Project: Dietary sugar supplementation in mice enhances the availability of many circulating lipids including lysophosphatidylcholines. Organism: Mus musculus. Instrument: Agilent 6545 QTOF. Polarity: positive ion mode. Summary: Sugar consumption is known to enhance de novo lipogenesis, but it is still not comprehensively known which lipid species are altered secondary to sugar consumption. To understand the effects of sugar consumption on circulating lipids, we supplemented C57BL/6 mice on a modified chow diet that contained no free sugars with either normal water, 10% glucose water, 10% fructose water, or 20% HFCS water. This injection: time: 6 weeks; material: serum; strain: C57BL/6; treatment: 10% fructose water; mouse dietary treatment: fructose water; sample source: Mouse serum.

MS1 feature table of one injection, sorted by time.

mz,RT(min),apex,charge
806.5,14.20,2.3e3,1
784.5,14.20,4.2e2,1
616.5,14.20,4.1e2,-
339.3,14.20,3.9e2,-
286.9,14.28,4.4e2,-
412.4,14.28,4.1e2,-
892.5,14.29,3.8e2,-
660.8,14.33,4.4e2,-
421.3,14.34,1.4e3,1
399.3,14.34,9.0e2,1
778.5,14.34,4.5e2,-
486.5,14.35,5.1e2,-
330.3,14.37,5.6e2,-
740.5,14.41,4.5e2,-
704.5,14.42,3.6e2,-
701.6,14.43,1.8e3,1
723.5,14.45,4.6e2,-
286.9,14.45,3.9e2,-
780.6,14.49,4.0e2,-
425.3,14.54,4.4e2,-
751.6,14.55,1.3e3,1
805.6,14.56,2.0e3,1
826.5,14.58,6.1e2,-
283.3,14.62,9.0e2,-
854.6,14.63,2.1e3,1
799.2,14.64,4.4e2,-
806.2,14.64,4.3e2,-
803.2,14.65,1.3e3,1
783.2,14.65,3.8e2,-
797.2,14.66,7.6e2,1
781.2,14.67,6.6e2,1
224.9,14.67,4.5e2,-
616.5,14.68,4.1e2,-
554.4,14.68,8.6e2,-
332.3,14.70,6.2e2,-
484.4,14.70,4.0e2,-
620.5,14.71,6.0e2,-
606.5,14.72,1.4e3,1
519.4,14.72,9.9e2,1
501.4,14.72,3.7e2,-
541.4,14.73,1.0e3,1
621.5,14.73,4.0e2,-
754.5,14.73,3.7e2,-
1079.5,14.74,4.9e2,-
881.5,14.75,2.3e3,1
876.6,14.75,2.2e3,1
903.5,14.75,9.3e2,1
860.5,14.75,8.6e2,-
1101.4,14.75,4.1e2,-
599.5,14.76,2.3e3,1
883.5,14.78,4.4e2,-
859.5,14.78,1.4e3,-
318.3,14.78,1.4e3,1
701.7,14.81,1.2e3,-
621.6,14.81,1.1e3,1
653.5,14.81,6.4e2,-
551.3,14.81,6.0e2,-
638.4,14.82,2.2e3,1
362.3,14.82,2.1e3,1
368.4,14.82,7.9e2,-
349.3,14.83,5.9e2,-
716.4,14.83,3.8e2,-
652.5,14.84,1.1e3,-
731.7,14.84,7.8e2,1
702.7,14.84,6.3e2,-
727.7,14.84,6.0e2,1
388.4,14.85,2.0e3,1
461.4,14.85,3.8e2,-
286.9,14.88,4.3e2,-
469.4,14.90,1.4e3,-
832.6,14.90,4.8e2,-
852.6,14.91,8.5e2,-
780.6,14.91,5.6e2,-
857.5,14.91,5.4e2,-
805.5,14.91,3.9e2,-
704.5,14.91,3.7e2,-
470.4,14.92,7.3e2,-
575.5,14.92,6.6e2,-
435.4,14.93,6.2e2,-
536.5,14.94,2.2e3,1
853.6,14.94,5.2e2,-
625.5,14.95,1.2e3,1
835.5,14.95,4.7e2,-
469.4,14.96,2.1e3,-
902.6,14.96,1.6e3,1
802.5,14.96,5.8e2,-
832.6,14.96,5.4e2,-
907.5,14.97,1.4e3,1
885.6,14.97,8.6e2,1
730.5,14.97,7.6e2,-
929.5,14.97,7.3e2,1
653.4,14.97,6.7e2,1
805.6,14.97,5.5e2,-
697.5,14.98,1.3e3,1
689.6,14.98,1.1e3,1
711.5,14.98,7.7e2,1
675.4,14.98,7.2e2,-
754.6,14.98,6.8e2,1
691.4,14.99,4.0e2,-
805.6,15.03,3.7e2,-
304.3,15.05,1.8e3,1
449.4,15.06,3.7e2,-
792.6,15.10,6.7e2,1
794.6,15.11,3.9e2,-
883.5,15.11,3.8e2,-
332.3,15.11,3.6e2,-
878.6,15.12,3.6e2,-
318.3,15.12,1.1e3,1
616.5,15.12,3.9e2,-
484.4,15.13,4.0e2,-
660.5,15.15,4.4e2,-
1422.8,15.17,1.1e3,1
1400.8,15.18,1.1e3,1
733.9,15.18,6.4e2,-
736.6,15.23,5.0e2,-
758.6,15.25,1.0e3,-
809.6,15.25,4.7e2,-
902.6,15.25,4.7e2,-
907.5,15.26,6.2e2,-
978.5,15.26,3.6e2,-
778.5,15.26,1.1e3,1
829.6,15.26,9.5e2,-
625.5,15.26,5.0e2,-
803.5,15.28,1.2e3,-
828.6,15.29,1.5e3,-
618.5,15.29,9.9e2,1
553.4,15.29,9.5e2,1
531.4,15.29,8.1e2,-
632.5,15.29,4.7e2,-
908.5,15.30,5.2e2,-
848.5,15.30,4.8e2,-
870.5,15.30,3.9e2,-
818.6,15.31,4.4e2,-
734.6,15.32,1.0e3,1
601.5,15.32,4.2e2,-
569.4,15.34,8.6e2,-
634.5,15.35,4.7e2,-
803.6,15.35,3.7e2,-
332.3,15.36,1.6e3,1
447.3,15.37,5.6e2,-
564.4,15.37,5.4e2,-
864.5,15.37,3.9e2,-
422.4,15.45,7.6e2,-
805.6,15.46,4.1e2,-
804.6,15.49,1.1e3,-
768.6,15.51,5.3e2,-
502.4,15.52,1.4e3,1
542.4,15.52,1.0e3,1
551.5,15.53,6.5e2,-
486.4,15.53,6.4e2,-
805.6,15.53,5.4e2,-
565.5,15.53,4.3e2,-
464.4,15.55,4.7e2,-
332.3,15.55,3.6e2,-
224.9,15.56,3.8e2,-
832.6,15.65,6.8e2,-
744.5,15.65,4.7e2,-
704.5,15.65,3.9e2,-
445.4,15.66,9.4e2,1
708.5,15.66,6.4e2,-
740.6,15.66,5.5e2,-
718.6,15.67,4.2e2,-
778.5,15.68,7.9e2,-
744.5,15.69,7.4e2,-
637.5,15.70,4.0e2,-
581.4,15.71,8.2e2,-
616.5,15.72,5.3e2,-
901.5,15.72,4.6e2,-
766.5,15.72,3.9e2,-
744.6,15.73,1.2e3,-
794.6,15.73,6.4e2,1
582.4,15.74,4.6e2,-
779.5,15.74,4.0e2,-
446.4,15.74,3.8e2,-
716.4,15.74,3.7e2,-
346.3,15.75,5.9e2,-
793.5,15.75,4.5e2,-
741.5,15.75,4.2e2,-
1048.5,15.75,7.0e2,-
745.6,15.75,4.7e2,-
913.5,15.76,2.4e3,-
864.6,15.76,1.1e3,1
928.6,15.76,6.8e2,1
887.5,15.76,6.3e2,-
777.6,15.76,6.2e2,-
888.5,15.76,6.1e2,-
354.4,15.76,6.0e2,-
939.0,15.76,4.2e2,-
1027.5,15.77,7.9e2,-
777.1,15.77,6.0e2,-
1180.3,15.78,6.0e2,-
933.5,15.78,5.7e2,1
1509.1,15.78,3.7e2,1
928.0,15.79,5.5e2,-
1274.8,15.79,3.7e2,-
184.1,15.80,9.8e2,-
850.6,15.80,7.5e2,-
1265.8,15.80,5.0e2,-
1331.3,15.80,4.8e2,-
1274.3,15.80,4.5e2,-
